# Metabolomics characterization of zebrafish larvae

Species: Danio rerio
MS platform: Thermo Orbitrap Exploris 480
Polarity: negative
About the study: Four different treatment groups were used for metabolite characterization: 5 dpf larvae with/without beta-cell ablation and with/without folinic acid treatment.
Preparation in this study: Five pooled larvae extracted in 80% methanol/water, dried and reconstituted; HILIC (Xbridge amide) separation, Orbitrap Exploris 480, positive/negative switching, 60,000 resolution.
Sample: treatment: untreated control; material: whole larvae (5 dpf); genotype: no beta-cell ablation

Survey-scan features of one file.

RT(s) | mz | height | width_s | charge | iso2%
201 | 188.952 | 5.9e4 | 25 | - | -
201 | 150.020 | 5.9e4 | 21 | - | -
201 | 310.902 | 5.8e4 | 5 | - | -
201 | 287.036 | 5.6e4 | 21 | - | -
201 | 283.013 | 5.3e4 | 16 | - | -
203 | 132.047 | 2.3e5 | 20 | - | -
204 | 117.046 | 2.2e5 | 33 | - | -
204 | 155.035 | 5.5e4 | 40 | - | -
207 | 613.333 | 8.4e4 | 17 | - | -
208 | 99.009 | 4.5e5 | 12 | - | -
210 | 88.004 | 4.0e5 | 25 | - | -
211 | 95.025 | 2.3e5 | 20 | - | -
211 | 566.346 | 1.5e5 | 14 | - | -
211 | 610.334 | 1.4e5 | 14 | 1 | -
211 | 626.346 | 1.1e5 | 13 | 1 | -
211 | 867.529 | 6.2e4 | 11 | - | -
212 | 580.362 | 1.1e5 | 10 | - | -
212 | 470.131 | 7.0e4 | 7 | - | -
212 | 790.551 | 6.4e4 | 14 | - | -
212 | 438.104 | 5.9e4 | 12 | - | -
213 | 85.029 | 6.4e5 | 5 | - | -
213 | 141.019 | 6.1e5 | 37 | - | -
213 | 130.957 | 4.8e5 | 12 | - | -
213 | 79.030 | 4.5e5 | 3 | - | -
213 | 104.025 | 3.0e5 | 24 | - | -
213 | 123.902 | 2.0e5 | 20 | - | -
213 | 117.019 | 1.8e5 | 16 | - | -
213 | 214.028 | 1.4e5 | 12 | - | -
213 | 196.029 | 9.5e4 | 6 | - | -
213 | 152.939 | 9.2e4 | 9 | - | -
213 | 216.024 | 6.0e4 | 16 | - | -
213 | 139.004 | 5.8e4 | 47 | - | -
214 | 788.545 | 4.2e5 | 25 | 1 | -
214 | 269.007 | 4.1e5 | 30 | - | -
214 | 563.347 | 4.0e5 | 11 | 1 | -
214 | 215.129 | 3.1e5 | 14 | 1 | -
214 | 211.061 | 2.7e5 | 59 | - | -
214 | 293.055 | 2.6e5 | 14 | - | -
214 | 186.031 | 2.4e5 | 11 | - | -
214 | 221.030 | 2.2e5 | 15 | - | -
214 | 166.018 | 2.2e5 | 9 | - | -
214 | 218.970 | 2.1e5 | 14 | - | -
214 | 286.912 | 1.9e5 | 4 | - | -
214 | 167.837 | 1.9e5 | 15 | - | -
214 | 222.983 | 1.8e5 | 24 | - | -
214 | 272.026 | 1.8e5 | 31 | - | -
214 | 312.073 | 1.5e5 | 6 | - | -
214 | 331.072 | 1.4e5 | 10 | - | -
214 | 197.032 | 1.3e5 | 21 | - | -
214 | 342.109 | 1.3e5 | 17 | - | -
214 | 254.093 | 1.2e5 | 6 | - | -
214 | 241.997 | 1.1e5 | 29 | - | -
214 | 232.925 | 1.1e5 | 5 | - | -
214 | 125.900 | 9.3e4 | 20 | - | -
214 | 315.075 | 7.9e4 | 12 | - | -
214 | 365.102 | 7.1e4 | 20 | - | -
214 | 337.311 | 6.9e4 | 14 | - | -
214 | 295.052 | 6.7e4 | 7 | - | -
214 | 188.050 | 6.6e4 | 8 | - | -
214 | 252.105 | 6.0e4 | 7 | - | -
214 | 379.081 | 5.9e4 | 10 | - | -
214 | 178.087 | 5.8e4 | 16 | - | -
214 | 279.039 | 5.7e4 | 14 | - | -
216 | 85.030 | 5.4e5 | 26 | - | -
216 | 377.084 | 1.7e5 | 29 | - | -
217 | 259.057 | 5.5e4 | 13 | - | -
218 | 79.030 | 3.3e5 | 4 | - | -
218 | 332.059 | 9.7e4 | 22 | - | -
219 | 96.922 | 7.9e4 | 14 | - | -
219 | 861.503 | 1.2e5 | 11 | 1 | -
219 | 374.301 | 9.9e4 | 14 | 1 | -
219 | 144.923 | 8.7e4 | 8 | - | -
220 | 134.865 | 5.7e5 | 3 | - | -
220 | 220.986 | 5.1e5 | 16 | - | -
220 | 135.895 | 5.0e5 | 15 | - | -
220 | 94.925 | 5.0e5 | 12 | - | -
220 | 258.054 | 4.9e5 | 14 | - | -
220 | 173.004 | 4.0e5 | 35 | - | -
220 | 80.975 | 3.3e5 | 8 | - | -
220 | 372.304 | 3.1e5 | 16 | - | -
220 | 97.030 | 2.9e5 | 20 | - | -
220 | 129.019 | 2.8e5 | 18 | - | -
220 | 169.834 | 2.4e5 | 17 | - | -
220 | 132.900 | 2.3e5 | 6 | - | -
220 | 136.863 | 2.1e5 | 3 | - | -
220 | 363.105 | 1.9e5 | 19 | - | -
220 | 132.954 | 1.8e5 | 14 | - | -
220 | 175.001 | 1.5e5 | 32 | - | -
220 | 137.892 | 1.4e5 | 18 | - | -
220 | 153.869 | 1.4e5 | 19 | - | -
220 | 171.832 | 1.3e5 | 14 | - | -
220 | 145.014 | 1.1e5 | 34 | - | -
220 | 112.988 | 9.1e4 | 7 | - | -
220 | 250.996 | 8.2e4 | 15 | - | -
220 | 824.578 | 7.9e4 | 16 | 1 | -
220 | 108.902 | 6.4e4 | 12 | - | -
220 | 279.004 | 6.0e4 | 30 | - | -
220 | 256.043 | 5.8e4 | 3 | - | -
221 | 558.313 | 4.4e5 | 11 | - | -
221 | 268.023 | 1.0e5 | 33 | - | -
